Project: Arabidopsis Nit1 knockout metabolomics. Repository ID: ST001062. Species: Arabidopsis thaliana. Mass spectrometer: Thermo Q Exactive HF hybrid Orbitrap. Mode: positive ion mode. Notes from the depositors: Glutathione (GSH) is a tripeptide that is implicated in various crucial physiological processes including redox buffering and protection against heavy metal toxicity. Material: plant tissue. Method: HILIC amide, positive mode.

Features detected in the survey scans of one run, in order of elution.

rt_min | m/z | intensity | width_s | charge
5.22 | 209.154 | 1.4e6 | 3 | 1
5.22 | 511.359 | 1.3e6 | 3 | -
5.22 | 525.364 | 1.1e6 | 5 | 1
5.22 | 188.128 | 1.1e6 | 29 | -
5.22 | 474.234 | 1.1e6 | 4 | 1
5.22 | 420.223 | 1.0e6 | 4 | 1
5.22 | 83.060 | 1.0e6 | 24 | -
5.22 | 137.096 | 8.8e5 | 3 | -
5.23 | 308.134 | 6.8e6 | 5 | 1
5.23 | 213.036 | 5.6e6 | 4 | 1
5.23 | 162.055 | 4.4e6 | 5 | 1
5.23 | 520.340 | 4.3e6 | 2 | 1
5.23 | 252.090 | 1.2e6 | 4 | -
5.23 | 105.110 | 5.1e6 | 5 | -
5.24 | 127.039 | 2.9e6 | 5 | 1
5.24 | 73.065 | 1.7e6 | 6 | -
5.24 | 145.050 | 1.1e6 | 6 | -
5.25 | 166.072 | 2.0e6 | 5 | -
5.25 | 85.028 | 1.0e6 | 6 | -
5.25 | 97.029 | 8.1e5 | 6 | -
5.26 | 381.112 | 1.3e6 | 4 | -
5.26 | 145.052 | 8.3e5 | 5 | -
5.26 | 205.043 | 4.8e6 | 4 | 1
5.26 | 479.079 | 4.8e6 | 4 | 1
5.26 | 117.057 | 3.5e6 | 4 | 1
5.26 | 513.134 | 2.9e6 | 3 | 1
5.26 | 177.048 | 2.8e6 | 4 | 1
5.26 | 118.065 | 2.4e6 | 33 | -
5.26 | 319.144 | 1.8e6 | 5 | 1
5.26 | 96.044 | 1.6e6 | 2 | -
5.26 | 147.055 | 1.5e6 | 4 | -
5.26 | 189.048 | 1.2e6 | 4 | 1
5.26 | 99.778 | 1.1e6 | 4 | -
5.27 | 153.127 | 6.1e6 | 5 | 1
5.27 | 518.325 | 2.6e6 | 3 | 1
5.27 | 368.228 | 2.5e6 | 5 | 1
5.28 | 289.092 | 4.3e6 | 5 | 1
5.28 | 448.182 | 1.5e6 | 6 | 1
5.29 | 193.090 | 1.6e6 | 4 | -
5.29 | 175.079 | 1.5e6 | 3 | 1
5.29 | 92.037 | 1.3e6 | 5 | -
5.29 | 383.218 | 1.2e6 | 4 | 1
5.29 | 269.102 | 1.1e6 | 6 | 1
5.29 | 113.071 | 1.1e6 | 4 | -
5.29 | 532.218 | 1.0e6 | 6 | 1
5.29 | 314.181 | 1.0e6 | 14 | -
5.29 | 404.195 | 8.9e5 | 5 | 1
5.29 | 88.076 | 3.4e6 | 10 | -
5.29 | 324.148 | 2.0e6 | 3 | 1
5.30 | 162.095 | 4.7e6 | 3 | 1
5.31 | 96.044 | 6.0e6 | 3 | 1
5.31 | 160.076 | 5.8e6 | 3 | -
5.31 | 350.127 | 9.1e5 | 4 | -
5.31 | 428.160 | 8.2e5 | 3 | -
5.32 | 370.136 | 6.8e6 | 2 | 1
5.32 | 287.124 | 3.7e6 | 4 | 1
5.32 | 190.072 | 1.3e6 | 2 | -
5.32 | 110.097 | 1.1e6 | 2 | -
5.32 | 467.119 | 9.9e5 | 3 | 1
5.32 | 394.208 | 9.5e5 | 3 | 1
5.32 | 346.150 | 3.0e6 | 4 | 1
5.32 | 518.325 | 1.8e6 | 3 | 1
5.33 | 169.257 | 5.3e6 | 3 | 1
5.33 | 66.116 | 1.5e6 | 4 | -
5.33 | 68.130 | 1.2e6 | 5 | -
5.34 | 513.121 | 4.0e6 | 2 | 1
5.34 | 516.172 | 2.6e6 | 3 | 1
5.34 | 496.093 | 1.1e6 | 2 | 1
5.34 | 454.094 | 9.4e5 | 4 | 1
5.34 | 84.126 | 8.7e5 | 4 | -
5.35 | 520.340 | 3.5e6 | 2 | 1
5.35 | 170.118 | 2.1e6 | 27 | -
5.35 | 114.091 | 9.9e5 | 7 | -
5.36 | 102.128 | 3.4e6 | 5 | -
5.36 | 464.213 | 2.8e6 | 4 | 1
5.36 | 61.040 | 9.4e5 | 12 | -
5.36 | 496.340 | 3.2e6 | 3 | 1
5.36 | 485.142 | 1.3e6 | 2 | 1
5.36 | 170.140 | 1.2e6 | 4 | -
5.37 | 76.076 | 8.6e5 | 4 | -
5.38 | 303.105 | 2.7e6 | 3 | 1
5.38 | 319.079 | 2.3e6 | 3 | 1
5.38 | 239.150 | 1.0e6 | 4 | 1
5.39 | 518.325 | 1.9e6 | 3 | 1
5.39 | 148.061 | 8.4e5 | 16 | -
5.39 | 298.150 | 5.1e6 | 5 | 1
5.39 | 81.045 | 4.6e6 | 3 | 1
5.39 | 129.102 | 2.0e6 | 20 | 1
5.39 | 232.129 | 1.3e6 | 4 | -
5.39 | 174.113 | 8.5e5 | 5 | 1
5.40 | 310.147 | 4.6e6 | 4 | 1
5.40 | 144.066 | 3.0e6 | 4 | 1
5.40 | 520.341 | 2.9e6 | 2 | 1
5.40 | 144.982 | 2.8e6 | 16 | 1
5.40 | 807.346 | 2.0e6 | 5 | 1
5.40 | 84.045 | 1.1e6 | 29 | -
5.40 | 252.109 | 8.9e5 | 2 | -
5.42 | 158.081 | 6.7e6 | 10 | -
5.42 | 119.049 | 1.1e6 | 2 | -
5.42 | 91.054 | 9.5e5 | 2 | -
5.43 | 220.108 | 8.5e5 | 4 | -
5.43 | 363.069 | 5.5e6 | 6 | 1
5.43 | 385.125 | 4.4e6 | 5 | 1
5.43 | 531.129 | 2.7e6 | 5 | 1
5.43 | 191.049 | 2.7e6 | 7 | 1
5.43 | 719.123 | 2.6e6 | 5 | 1
5.43 | 703.149 | 1.7e6 | 5 | 1
5.43 | 366.178 | 1.6e6 | 5 | 1
5.43 | 138.091 | 1.6e6 | 2 | -
5.43 | 376.161 | 8.2e5 | 4 | 1
5.44 | 361.122 | 1.2e6 | 5 | -
5.45 | 175.039 | 4.8e6 | 5 | 1
5.45 | 147.044 | 3.7e6 | 5 | 1
5.45 | 499.106 | 3.4e6 | 4 | 1
5.45 | 90.091 | 3.2e6 | 1 | -
5.45 | 91.054 | 3.1e6 | 4 | 1
5.45 | 118.065 | 2.2e6 | 8 | -
5.45 | 482.079 | 1.4e6 | 3 | -
5.45 | 440.078 | 1.3e6 | 5 | -
5.46 | 122.068 | 2.4e6 | 3 | -
5.46 | 119.049 | 2.3e6 | 4 | 1
5.46 | 234.124 | 2.0e6 | 3 | 1
5.46 | 154.086 | 8.9e5 | 7 | -
5.47 | 698.193 | 7.4e6 | 5 | 1
5.47 | 270.155 | 7.0e6 | 5 | 1
5.47 | 399.140 | 5.7e6 | 5 | 1
5.47 | 253.128 | 5.6e6 | 5 | 1
5.47 | 89.526 | 4.2e6 | 5 | -
5.47 | 89.528 | 2.5e6 | 5 | -
5.47 | 161.100 | 1.4e6 | 4 | -
5.47 | 414.162 | 1.3e6 | 6 | -
5.47 | 399.217 | 1.2e6 | 4 | -
5.47 | 225.076 | 9.7e5 | 6 | -
5.47 | 460.145 | 9.3e5 | 3 | -
5.48 | 340.079 | 2.3e6 | 6 | -
5.48 | 126.066 | 1.7e6 | 3 | -
5.48 | 120.066 | 1.5e6 | 3 | -
5.48 | 125.071 | 8.9e5 | 5 | -
5.48 | 115.050 | 8.8e5 | 6 | -
5.49 | 287.124 | 4.1e6 | 4 | 1
5.49 | 133.061 | 1.8e6 | 6 | -
5.50 | 182.064 | 6.9e6 | 3 | 1
5.50 | 344.117 | 3.2e6 | 3 | 1
5.50 | 163.087 | 1.1e6 | 4 | -
5.50 | 174.055 | 1.1e6 | 3 | -
5.50 | 103.054 | 8.0e5 | 5 | -
5.51 | 146.064 | 5.0e6 | 6 | 1
5.51 | 96.081 | 4.6e6 | 3 | 1
5.51 | 453.103 | 4.2e6 | 3 | 1
5.51 | 436.077 | 1.6e6 | 3 | 1
5.51 | 61.040 | 9.3e5 | 8 | -
5.51 | 163.060 | 8.3e5 | 6 | -
5.52 | 229.107 | 1.7e6 | 3 | -
5.52 | 145.050 | 1.6e6 | 6 | 1
5.52 | 298.150 | 1.5e6 | 3 | 1
5.52 | 85.029 | 1.3e6 | 6 | -
5.52 | 328.161 | 1.1e6 | 3 | -
5.52 | 316.139 | 8.5e5 | 5 | -
5.52 | 408.223 | 8.0e5 | 3 | -
5.53 | 148.079 | 4.3e6 | 3 | -
5.53 | 395.131 | 1.5e6 | 3 | -
5.53 | 310.132 | 1.4e6 | 3 | -
5.53 | 412.161 | 1.2e6 | 2 | -
5.53 | 394.076 | 1.2e6 | 4 | -
5.53 | 406.171 | 1.2e6 | 3 | -
5.53 | 457.207 | 1.2e6 | 4 | -
5.53 | 532.218 | 7.2e6 | 3 | 1
5.53 | 647.272 | 4.9e6 | 3 | 1
5.53 | 191.143 | 4.2e6 | 3 | 1
5.53 | 320.134 | 2.5e6 | 2 | -
5.53 | 178.050 | 1.6e6 | 5 | -
5.53 | 159.051 | 1.5e6 | 3 | -
5.53 | 434.203 | 8.2e5 | 5 | -
5.54 | 303.084 | 2.2e6 | 3 | -
5.54 | 116.107 | 1.5e6 | 3 | -
5.54 | 429.159 | 1.4e6 | 6 | -
5.54 | 544.276 | 1.2e6 | 3 | -
5.54 | 287.110 | 1.0e6 | 2 | -
5.55 | 333.130 | 4.1e6 | 3 | 1
5.55 | 129.102 | 2.6e6 | 12 | -
5.55 | 319.114 | 1.9e6 | 4 | -
5.55 | 495.163 | 1.6e6 | 2 | -
5.55 | 87.850 | 1.5e6 | 3 | -
5.55 | 307.123 | 1.1e6 | 4 | -
5.55 | 87.074 | 2.6e6 | 2 | -
5.55 | 74.071 | 2.6e6 | 3 | -
5.55 | 84.081 | 1.2e6 | 4 | -
5.56 | 127.123 | 4.1e6 | 4 | 1
5.56 | 301.159 | 2.7e6 | 3 | 1
5.56 | 88.303 | 2.6e6 | 3 | -
5.56 | 87.849 | 2.5e6 | 1 | -
5.57 | 322.169 | 1.9e6 | 3 | -
5.57 | 283.238 | 1.4e6 | 4 | -
5.57 | 245.150 | 1.1e6 | 5 | -
5.57 | 235.100 | 8.6e5 | 3 | -
5.58 | 112.087 | 7.4e6 | 2 | -
5.58 | 428.156 | 6.1e6 | 5 | -
5.58 | 534.416 | 1.4e6 | 4 | -
5.58 | 92.037 | 1.3e6 | 9 | -
5.60 | 100.076 | 7.3e6 | 5 | -
5.60 | 320.134 | 1.3e6 | 4 | -
5.61 | 297.058 | 6.4e6 | 6 | 1
5.61 | 374.076 | 1.8e6 | 3 | -
5.61 | 312.129 | 1.8e6 | 4 | -
5.61 | 212.023 | 1.3e6 | 3 | -
5.61 | 131.095 | 1.7e6 | 4 | -
5.61 | 412.032 | 1.7e6 | 3 | -
5.61 | 199.189 | 1.2e6 | 39 | -
5.61 | 69.290 | 1.2e6 | 4 | -
5.61 | 147.045 | 1.1e6 | 4 | -
5.62 | 538.133 | 2.6e6 | 4 | 1
5.62 | 229.107 | 2.2e6 | 3 | 1
5.62 | 145.050 | 1.8e6 | 3 | -
5.62 | 118.086 | 1.7e6 | 2 | -
5.62 | 85.029 | 9.0e5 | 3 | -
5.63 | 303.084 | 7.3e6 | 3 | 1
5.63 | 287.110 | 3.9e6 | 3 | 1
5.63 | 368.192 | 2.1e6 | 3 | 1
5.63 | 363.069 | 1.8e6 | 3 | -
5.63 | 163.060 | 9.4e5 | 3 | -
5.63 | 179.074 | 2.2e6 | 3 | -
5.63 | 161.063 | 1.9e6 | 3 | -
5.63 | 298.115 | 1.1e6 | 3 | -
5.63 | 363.109 | 9.9e5 | 3 | -
5.63 | 389.121 | 8.3e5 | 3 | -
5.63 | 429.174 | 8.0e5 | 2 | -
5.64 | 156.113 | 4.7e6 | 8 | 1
5.64 | 386.145 | 1.1e6 | 4 | 1
5.64 | 61.040 | 9.0e5 | 10 | -
5.64 | 111.092 | 8.6e5 | 8 | -
5.66 | 113.048 | 2.3e6 | 1 | -
5.66 | 219.153 | 1.7e6 | 3 | 1
5.66 | 611.220 | 1.1e6 | 2 | 1
5.66 | 338.124 | 1.0e6 | 4 | 1
5.66 | 268.104 | 1.0e6 | 4 | -
5.66 | 430.157 | 1.0e6 | 3 | 1
5.66 | 584.233 | 9.8e5 | 3 | 1
5.67 | 187.156 | 1.7e6 | 3 | 1
5.67 | 534.234 | 1.6e6 | 4 | 1
5.67 | 95.024 | 1.3e6 | 3 | -
5.68 | 113.048 | 3.3e6 | 2 | 1
5.68 | 224.091 | 2.6e6 | 3 | -
5.68 | 150.007 | 8.7e5 | 3 | -
5.68 | 134.033 | 8.4e5 | 3 | -
5.69 | 466.293 | 3.0e6 | 4 | 1
5.69 | 614.245 | 1.7e6 | 2 | 1
5.69 | 568.251 | 3.6e6 | 2 | 1
5.69 | 452.130 | 1.6e6 | 2 | 1
5.70 | 120.102 | 1.4e6 | 9 | -
5.71 | 250.129 | 5.7e6 | 5 | 1
5.71 | 74.060 | 3.4e6 | 1 | -
5.71 | 191.143 | 2.8e6 | 3 | 1
5.71 | 516.181 | 2.6e6 | 3 | 1
5.71 | 474.234 | 2.5e6 | 3 | 1
5.71 | 439.197 | 2.2e6 | 3 | 1
5.71 | 490.229 | 2.2e6 | 4 | 1
5.71 | 237.112 | 2.0e6 | 3 | 1
5.71 | 436.223 | 1.9e6 | 2 | 1
5.71 | 113.023 | 1.8e6 | 3 | -
5.71 | 208.064 | 1.8e6 | 2 | -
5.71 | 473.202 | 1.6e6 | 3 | 1
5.71 | 225.149 | 1.2e6 | 3 | 1
5.71 | 318.155 | 1.2e6 | 3 | 1
5.71 | 386.145 | 8.6e5 | 2 | -
5.71 | 207.138 | 8.0e5 | 4 | -
5.72 | 276.127 | 7.3e6 | 2 | 1
5.72 | 127.087 | 8.8e5 | 3 | -
5.73 | 74.060 | 5.6e6 | 3 | 1
5.73 | 147.077 | 1.4e6 | 4 | 1
5.73 | 422.166 | 1.4e6 | 3 | 1
5.74 | 374.076 | 6.6e6 | 3 | 1
5.74 | 114.037 | 3.0e6 | 3 | 1
5.74 | 163.040 | 2.9e6 | 3 | -
5.74 | 82.065 | 2.0e6 | 3 | -
5.74 | 422.061 | 1.9e6 | 3 | 1
5.74 | 130.069 | 1.4e6 | 3 | -
5.74 | 294.101 | 1.3e6 | 3 | -
5.74 | 87.026 | 9.9e5 | 3 | -
5.74 | 309.083 | 9.7e5 | 3 | -
5.74 | 81.022 | 9.3e5 | 3 | -
5.74 | 212.059 | 8.3e5 | 3 | -
5.75 | 616.086 | 3.6e6 | 3 | 1
5.75 | 209.154 | 1.5e6 | 5 | -
5.75 | 504.157 | 8.5e5 | 4 | -
5.75 | 158.081 | 6.2e6 | 5 | -
5.75 | 272.113 | 2.2e6 | 3 | 1
5.76 | 595.166 | 1.2e6 | 5 | 1
5.77 | 232.120 | 1.1e6 | 17 | -
5.77 | 214.078 | 8.0e5 | 26 | -
5.78 | 158.027 | 5.4e6 | 15 | 1
5.78 | 119.016 | 3.3e6 | 6 | 1
5.78 | 141.000 | 1.8e6 | 38 | 1
5.78 | 155.118 | 8.2e5 | 3 | -
5.79 | 626.180 | 2.8e6 | 4 | -
5.79 | 235.119 | 1.6e6 | 2 | 1
5.80 | 388.161 | 6.2e6 | 3 | 1
5.80 | 575.504 | 6.2e6 | 2 | 1
5.80 | 305.087 | 3.8e6 | 4 | 1
5.80 | 631.277 | 3.6e6 | 2 | 1
5.80 | 850.545 | 2.9e6 | 2 | 1
5.80 | 852.559 | 2.6e6 | 2 | 1
5.80 | 118.065 | 1.9e6 | 2 | -
5.80 | 143.034 | 1.9e6 | 4 | 1
5.80 | 170.118 | 1.7e6 | 32 | -
5.80 | 298.150 | 1.5e6 | 5 | 1
5.80 | 833.518 | 1.5e6 | 2 | 1
5.80 | 835.533 | 1.5e6 | 2 | 1
5.80 | 343.089 | 1.3e6 | 3 | -
5.80 | 492.208 | 9.5e5 | 2 | 1
5.81 | 116.107 | 1.4e6 | 3 | -
5.81 | 188.128 | 9.3e5 | 27 | -
5.81 | 305.150 | 8.0e5 | 3 | -
5.82 | 225.076 | 5.3e6 | 3 | 1
5.82 | 102.128 | 2.1e6 | 4 | -
5.83 | 425.085 | 2.1e6 | 3 | 1
5.83 | 530.203 | 2.1e6 | 3 | 1
5.83 | 409.111 | 1.9e6 | 3 | 1
5.83 | 490.229 | 1.7e6 | 4 | 1
5.83 | 263.179 | 1.2e6 | 3 | 1
5.84 | 152.074 | 4.3e6 | 3 | 1
5.84 | 144.066 | 2.7e6 | 3 | 1
5.84 | 538.133 | 2.2e6 | 2 | -
5.84 | 338.124 | 1.2e6 | 3 | 1
5.84 | 500.177 | 9.7e5 | 3 | -
5.84 | 522.159 | 8.0e5 | 2 | -
5.85 | 455.189 | 2.3e6 | 3 | 1
5.85 | 118.065 | 1.9e6 | 6 | -
5.85 | 130.050 | 1.3e6 | 5 | -
5.85 | 312.108 | 4.9e6 | 4 | 1
5.85 | 113.054 | 1.4e6 | 4 | -
5.86 | 112.039 | 2.6e6 | 7 | -
5.86 | 350.064 | 1.1e6 | 3 | -
5.86 | 146.980 | 1.0e6 | 14 | -
5.86 | 265.119 | 9.0e5 | 3 | 1
5.86 | 471.198 | 8.8e5 | 5 | 1
5.86 | 381.203 | 8.2e5 | 3 | 1
5.88 | 501.187 | 1.3e6 | 3 | 1
5.89 | 156.113 | 5.5e6 | 8 | -
5.89 | 144.982 | 2.5e6 | 14 | 1
5.89 | 172.097 | 2.3e6 | 4 | 1
5.89 | 379.079 | 1.5e6 | 4 | 1
5.89 | 339.108 | 1.5e6 | 4 | 1
5.89 | 314.092 | 1.4e6 | 3 | 1
5.89 | 102.091 | 1.1e6 | 4 | -
5.89 | 633.122 | 1.0e6 | 4 | -
5.89 | 61.040 | 9.4e5 | 15 | -
5.89 | 89.071 | 9.2e5 | 3 | -
5.89 | 384.166 | 8.2e5 | 7 | -
5.90 | 165.095 | 4.9e6 | 3 | 1
5.90 | 172.119 | 2.0e6 | 3 | 1
5.90 | 374.145 | 8.4e5 | 3 | 1
5.91 | 327.148 | 2.1e6 | 3 | 1
5.92 | 358.150 | 3.0e6 | 5 | 1
5.92 | 433.113 | 2.6e6 | 3 | 1
5.92 | 287.055 | 1.2e6 | 3 | 1
5.92 | 66.128 | 1.2e6 | 3 | -
5.92 | 158.081 | 6.2e6 | 10 | -
5.92 | 309.157 | 2.4e6 | 2 | 2
5.92 | 552.208 | 1.4e6 | 3 | 1
5.93 | 235.144 | 1.9e6 | 4 | 1
5.94 | 236.132 | 1.2e6 | 3 | -
5.95 | 363.069 | 6.0e6 | 3 | 1
5.95 | 703.149 | 3.4e6 | 3 | 1
5.95 | 719.123 | 1.5e6 | 3 | 1
5.95 | 340.079 | 1.3e6 | 5 | -
5.95 | 409.090 | 9.4e5 | 3 | -
5.96 | 698.193 | 6.8e6 | 4 | 1
5.96 | 147.044 | 2.8e6 | 4 | 1
5.96 | 130.050 | 1.5e6 | 20 | -
5.96 | 91.054 | 1.5e6 | 3 | -
5.96 | 193.141 | 1.0e6 | 3 | -
5.96 | 302.124 | 9.8e5 | 3 | -
5.96 | 354.176 | 5.5e6 | 3 | 1
5.96 | 175.039 | 5.3e6 | 3 | 1
5.96 | 175.148 | 3.6e6 | 3 | 1
5.96 | 130.065 | 3.2e6 | 2 | -
5.96 | 383.128 | 2.6e6 | 3 | 1
5.96 | 118.065 | 2.0e6 | 5 | -
5.96 | 119.049 | 1.7e6 | 4 | -
5.96 | 344.103 | 1.5e6 | 3 | 1
5.96 | 437.078 | 8.4e5 | 2 | -
5.97 | 325.140 | 1.0e6 | 3 | -
5.98 | 381.112 | 2.9e6 | 3 | 1
5.98 | 500.155 | 2.8e6 | 3 | 1
5.98 | 558.191 | 2.3e6 | 2 | 1
5.98 | 478.213 | 2.2e6 | 2 | -
5.98 | 381.202 | 2.2e6 | 3 | 1
5.98 | 119.053 | 2.1e6 | 3 | -
5.98 | 366.101 | 1.6e6 | 3 | -
5.98 | 221.085 | 1.5e6 | 3 | -
5.98 | 386.145 | 1.4e6 | 7 | 1
5.98 | 380.104 | 1.2e6 | 3 | -
5.98 | 219.059 | 1.2e6 | 3 | -
5.98 | 365.093 | 1.0e6 | 3 | -
5.98 | 396.138 | 9.9e5 | 2 | -
5.98 | 132.081 | 9.2e5 | 2 | -
5.98 | 496.106 | 4.4e6 | 2 | 1
5.98 | 479.079 | 3.6e6 | 3 | 1
5.98 | 245.186 | 2.0e6 | 3 | 1
5.98 | 99.778 | 1.5e6 | 3 | -
